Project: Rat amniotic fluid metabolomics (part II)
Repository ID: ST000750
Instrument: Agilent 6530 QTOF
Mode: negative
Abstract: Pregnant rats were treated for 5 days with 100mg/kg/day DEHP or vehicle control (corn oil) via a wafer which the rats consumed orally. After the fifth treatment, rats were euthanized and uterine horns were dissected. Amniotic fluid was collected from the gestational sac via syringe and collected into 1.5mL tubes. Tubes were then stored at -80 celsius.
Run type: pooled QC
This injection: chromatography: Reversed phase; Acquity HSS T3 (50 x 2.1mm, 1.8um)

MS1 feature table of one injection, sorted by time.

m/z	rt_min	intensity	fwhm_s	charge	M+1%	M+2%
836.553	24.22	1.7e3	5	1	44	-
838.576	24.22	1.1e3	4	1	59	-
140.897	24.22	1.1e3	11	-	-	-
393.144	24.22	1.0e3	2	-	-	-
902.495	24.22	9.7e2	5	-	-	-
362.945	24.23	2.7e3	25	-	-	-
148.929	24.23	2.1e3	4	-	-	-
171.139	24.23	2.1e3	62	-	-	-
846.588	24.23	1.5e3	3	-	-	-
834.509	24.23	1.5e3	8	-	-	-
817.569	24.24	4.0e3	4	1	50	20
739.554	24.24	3.1e3	4	1	43	51
348.950	24.24	1.5e3	11	-	-	-
835.520	24.24	1.5e3	7	-	-	-
947.526	24.24	1.2e3	5	1	67	-
215.033	24.24	1.0e3	7	-	-	-
330.889	24.24	9.4e2	5	-	-	-
207.924	24.25	2.5e3	37	-	-	-
879.541	24.25	1.7e3	4	-	-	-
807.534	24.25	1.2e3	3	1	67	-
762.511	24.25	3.8e3	4	1	51	-
215.958	24.25	9.7e2	13	-	-	-
830.499	24.25	9.3e2	3	1	52	-
134.884	24.26	2.9e3	6	-	-	-
148.933	24.26	2.0e3	15	-	-	-
908.515	24.26	1.2e3	5	-	-	-
770.515	24.26	1.0e3	5	-	-	-
219.954	24.26	9.3e2	13	-	-	-
980.517	24.27	1.6e3	4	1	68	-
193.943	24.27	1.1e3	20	-	-	-
344.093	24.27	1.0e3	20	-	-	-
986.531	24.27	9.5e2	5	1	74	-
363.947	24.27	9.4e2	22	-	-	-
171.946	24.27	9.3e2	4	-	-	-
918.548	24.28	2.7e3	5	1	65	22
840.534	24.28	2.2e3	4	1	48	56
761.580	24.29	2.8e3	4	-	-	-
131.047	24.29	2.4e3	8	-	-	-
393.149	24.29	1.1e3	9	-	-	-
128.880	24.30	1.9e3	19	-	-	-
554.203	24.30	1.0e3	4	-	-	-
140.900	24.30	1.1e3	7	-	-	-
166.922	24.31	1.3e3	4	-	-	-
159.946	24.32	2.7e3	7	-	-	-
159.949	24.33	2.3e3	9	-	-	-
256.236	24.33	1.9e3	24	-	-	-
221.902	24.33	1.2e3	27	-	-	-
806.496	24.33	9.8e2	5	-	-	-
428.187	24.34	2.8e3	17	-	-	-
946.489	24.34	1.3e3	6	1	59	-
323.214	24.34	9.2e2	29	-	-	-
956.517	24.35	4.9e3	4	1	58	20
962.533	24.35	4.4e3	5	1	49	22
884.521	24.35	2.9e3	5	-	-	-
379.268	24.35	2.5e3	23	-	-	-
403.164	24.35	1.6e3	24	1	33	47
456.218	24.35	1.6e3	8	1	39	-
952.504	24.35	1.4e3	6	-	-	-
431.194	24.35	1.0e3	22	-	-	-
113.988	24.35	9.5e2	33	-	-	-
884.517	24.35	2.5e3	6	-	-	-
714.507	24.35	1.3e3	5	1	55	-
746.514	24.35	1.2e3	5	-	-	-
954.522	24.35	9.3e2	6	-	-	-
173.959	24.37	4.6e3	36	-	-	-
788.975	24.37	4.0e3	27	-	-	-
226.976	24.37	1.0e3	72	-	-	-
175.959	24.38	9.2e2	17	-	-	-
849.613	24.39	2.4e3	5	-	-	-
788.524	24.39	2.0e3	4	1	49	27
876.571	24.39	1.6e3	7	1	57	-
850.605	24.39	1.5e3	4	-	-	-
321.220	24.39	1.3e3	14	-	-	-
932.516	24.40	3.2e3	5	1	53	-
231.931	24.40	2.8e3	18	-	-	-
860.524	24.40	2.3e3	5	-	-	-
888.516	24.40	1.4e3	4	1	51	-
429.190	24.40	1.3e3	22	-	-	-
193.944	24.40	1.0e3	3	-	-	-
928.507	24.40	9.5e2	6	-	-	-
938.534	24.40	2.5e3	5	1	60	23
284.267	24.40	1.4e3	18	-	-	-
140.897	24.43	1.0e3	5	-	-	-
353.341	24.43	1.0e3	5	-	-	-
352.918	24.44	1.9e3	32	-	-	-
369.239	24.44	1.1e3	47	1	35	-
205.840	24.45	3.0e3	10	-	-	-
207.836	24.45	2.6e3	11	-	-	-
184.898	24.45	1.5e3	24	-	-	-
138.894	24.45	3.1e3	14	-	-	-
184.901	24.45	1.5e3	5	-	-	-
187.873	24.45	9.9e2	6	-	-	-
102.938	24.46	3.0e3	3	-	-	-
832.516	24.46	2.0e3	3	1	78	-
174.869	24.46	1.2e3	14	-	-	-
201.889	24.47	3.1e3	30	-	-	-
920.563	24.47	3.0e3	5	1	61	24
842.550	24.47	2.3e3	4	1	58	52
988.545	24.47	1.5e3	5	1	45	-
982.531	24.47	1.5e3	5	1	75	34
381.261	24.47	1.2e3	35	-	-	-
838.594	24.47	1.1e3	4	1	74	-
221.901	24.47	9.9e2	8	-	-	-
910.537	24.47	9.1e2	5	-	-	-
209.921	24.48	1.2e3	21	-	-	-
209.833	24.49	1.2e3	9	-	-	-
166.924	24.49	1.1e3	18	-	-	-
197.808	24.49	1.1e3	12	-	-	-
193.856	24.49	9.2e2	11	-	-	-
790.560	24.50	1.9e3	5	1	49	-
740.523	24.50	1.3e3	5	1	41	-
508.876	24.50	1.1e3	17	-	-	-
227.201	24.50	2.7e3	32	1	19	-
596.292	24.50	2.3e3	4	1	39	42
594.212	24.50	9.3e2	4	-	-	-
600.244	24.51	3.0e3	4	1	38	64
590.219	24.51	2.9e3	4	1	32	75
586.266	24.51	2.6e3	4	1	33	67
232.918	24.51	1.3e3	14	-	-	-
284.269	24.51	1.0e3	3	-	-	-
102.941	24.52	3.0e3	4	-	-	-
876.476	24.52	1.8e3	4	1	50	-
944.461	24.52	1.8e3	4	1	60	26
804.474	24.52	1.3e3	5	-	-	-
950.478	24.52	1.0e3	4	1	47	-
473.400	24.53	4.3e3	4	1	39	-
814.501	24.53	4.1e3	4	1	49	20
519.403	24.53	1.8e3	4	-	-	-
130.877	24.53	1.7e3	11	-	-	-
882.491	24.53	1.6e3	4	1	62	-
159.979	24.54	1.0e3	3	-	-	-
369.241	24.54	9.9e2	8	-	-	-
209.919	24.55	1.1e3	3	-	-	-
194.926	24.55	1.3e3	5	-	-	-
348.944	24.55	1.1e3	6	-	-	-
911.569	24.58	2.5e3	6	1	47	-
905.557	24.58	2.4e3	5	-	-	-
973.542	24.58	1.8e3	5	1	62	-
598.497	24.58	1.6e3	7	1	54	-
355.159	24.59	9.7e2	6	-	-	-
160.842	24.60	4.3e3	7	-	-	-
248.964	24.60	3.1e3	121	-	-	-
542.240	24.60	2.3e3	6	1	57	92
126.881	24.60	1.2e3	8	-	-	-
179.899	24.60	1.2e3	3	-	-	-
221.946	24.60	1.1e3	6	-	-	-
513.281	24.60	9.4e2	4	-	-	-
774.608	24.60	4.7e3	3	-	-	-
110.976	24.60	4.6e3	4	-	-	-
906.590	24.60	3.8e3	3	1	62	-
434.236	24.60	3.0e3	4	1	33	-
170.870	24.60	3.0e3	6	-	-	-
172.869	24.60	2.5e3	14	-	-	-
500.297	24.60	2.4e3	4	-	-	-
215.032	24.60	2.2e3	5	-	-	-
838.596	24.60	1.7e3	3	-	-	-
834.541	24.60	1.6e3	9	1	71	-
410.236	24.60	1.4e3	4	-	-	-
528.274	24.60	1.4e3	5	-	-	-
520.246	24.60	1.4e3	4	-	-	-
863.559	24.60	1.4e3	8	-	-	-
762.562	24.60	1.4e3	5	1	67	-
818.546	24.60	1.3e3	8	-	-	-
179.056	24.60	1.3e3	5	-	-	-
529.279	24.60	1.3e3	4	-	-	-
393.169	24.60	1.3e3	5	-	-	-
307.195	24.60	1.3e3	5	-	-	-
501.290	24.60	1.2e3	3	-	-	-
221.943	24.60	1.2e3	4	-	-	-
226.976	24.60	1.2e3	61	-	-	-
848.623	24.60	1.1e3	3	-	-	-
483.278	24.60	1.1e3	3	-	-	-
901.552	24.60	1.1e3	3	-	-	-
792.538	24.60	1.0e3	5	1	65	-
888.555	24.60	1.0e3	9	-	-	-
339.201	24.60	9.7e2	4	-	-	-
518.300	24.60	9.6e2	4	-	-	-
174.866	24.60	9.2e2	5	-	-	-
854.596	24.60	9.2e2	2	-	-	-
171.868	24.60	9.1e2	3	-	-	-
552.268	24.61	5.0e3	5	1	42	40
102.936	24.61	4.6e3	4	-	-	-
790.510	24.61	4.0e3	4	1	62	-
566.247	24.61	3.3e3	5	1	35	41
560.218	24.61	1.9e3	5	1	29	-
367.222	24.61	1.4e3	4	-	-	-
920.463	24.61	1.4e3	4	1	58	-
555.270	24.61	1.2e3	6	-	-	-
502.267	24.61	1.2e3	4	-	-	-
562.295	24.61	1.2e3	4	-	-	-
180.899	24.61	1.2e3	8	-	-	-
830.564	24.61	1.1e3	4	-	-	-
909.583	24.61	1.1e3	2	-	-	-
137.895	24.61	9.5e2	5	-	-	-
411.237	24.61	9.5e2	3	-	-	-
670.471	24.62	4.0e3	5	1	52	-
162.839	24.62	3.9e3	14	-	-	-
165.895	24.62	2.2e3	9	-	-	-
211.918	24.62	2.2e3	7	-	-	-
142.928	24.62	2.0e3	17	-	-	-
